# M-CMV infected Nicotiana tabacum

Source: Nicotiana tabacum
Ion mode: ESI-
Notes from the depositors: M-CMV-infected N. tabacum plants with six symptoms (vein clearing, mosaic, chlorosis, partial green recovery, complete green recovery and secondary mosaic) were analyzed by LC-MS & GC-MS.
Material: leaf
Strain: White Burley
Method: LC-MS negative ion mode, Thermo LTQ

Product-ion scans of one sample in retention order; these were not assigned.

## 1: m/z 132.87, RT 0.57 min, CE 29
ms2 <- data.frame(productMz = c(114.86, 132.76),
  abundance = c(19, 100))

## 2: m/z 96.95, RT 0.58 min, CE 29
ms2 <- data.frame(productMz = c(79.00, 96.85),
  abundance = c(1, 100))

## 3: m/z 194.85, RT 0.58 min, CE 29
ms2 <- data.frame(productMz = c(96.67),
  abundance = c(100))

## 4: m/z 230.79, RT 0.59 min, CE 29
ms2 <- data.frame(productMz = c(96.83, 132.82),
  abundance = c(100, 19))

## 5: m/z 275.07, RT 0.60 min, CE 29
ms2 <- data.frame(productMz = c(114.85, 157.86, 158.81, 159.86, 257.01),
  abundance = c(9, 25, 100, 5, 6))

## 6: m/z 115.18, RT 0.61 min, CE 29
ms2 <- data.frame(productMz = c(70.81, 114.91),
  abundance = c(3, 100))

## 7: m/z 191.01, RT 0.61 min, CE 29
ms2 <- data.frame(productMz = c(84.76, 86.87, 92.93, 108.94, 110.71, 126.89, 128.97, 146.87, 170.94, 172.76, 191.00),
  abundance = c(27, 6, 17, 8, 100, 36, 14, 24, 9, 68, 34))

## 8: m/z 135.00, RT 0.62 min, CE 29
ms2 <- data.frame(productMz = c(74.83, 88.92, 115.98, 116.82, 134.91),
  abundance = c(2, 3, 3, 6, 100))

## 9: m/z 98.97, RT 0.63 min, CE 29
ms2 <- data.frame(productMz = c(54.81, 98.72),
  abundance = c(2, 100))

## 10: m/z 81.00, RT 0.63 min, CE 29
ms2 <- data.frame(productMz = c(80.63),
  abundance = c(100))

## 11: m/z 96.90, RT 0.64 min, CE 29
ms2 <- data.frame(productMz = c(52.84, 96.63),
  abundance = c(2, 100))

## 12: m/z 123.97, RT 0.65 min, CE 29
ms2 <- data.frame(productMz = c(61.71, 79.60, 123.70),
  abundance = c(100, 74, 17))
